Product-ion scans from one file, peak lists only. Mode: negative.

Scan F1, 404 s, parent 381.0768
79.958 13
80.966 2
89.948 2
133.006 1
204.247 2
211.038 2
217.003 100
224.064 2
231.892 2
255.114 83
257.129 2
269.805 2
295.167 2

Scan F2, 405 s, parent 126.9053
126.905 100

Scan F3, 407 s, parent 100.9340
99.927 42
100.934 100
101.025 2

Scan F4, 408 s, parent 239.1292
79.958 3
81.035 6
95.051 2
96.961 100
98.957 2
124.053 2
177.128 1

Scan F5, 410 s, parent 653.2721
78.009 3
111.859 3
112.960 3
181.014 3
187.064 100
188.067 3
236.863 4
268.937 3
300.253 3
358.319 4
361.110 5
396.851 3
492.017 3
621.250 5
638.249 30
653.271 23

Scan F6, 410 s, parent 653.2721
78.009 3
111.859 3
112.960 3
181.014 3
187.064 100
188.067 3
236.863 4
268.937 3
300.253 3
358.319 4
361.110 5
396.851 3
492.017 3
621.250 5
638.249 30
653.271 23

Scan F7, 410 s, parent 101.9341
84.932 8
92.004 8
101.934 100

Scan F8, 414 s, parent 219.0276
75.067 1
87.007 2
176.997 1
219.028 100

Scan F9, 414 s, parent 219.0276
75.067 1
87.007 2
176.997 1
219.028 100

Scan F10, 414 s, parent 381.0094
217.003 19
218.007 1
229.997 100

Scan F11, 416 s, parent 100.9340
99.927 39
100.934 100
101.025 2

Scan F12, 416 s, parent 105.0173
75.459 90
77.836 75
78.826 76
92.689 87
94.287 78
95.161 97
95.174 94
101.320 83
102.893 100
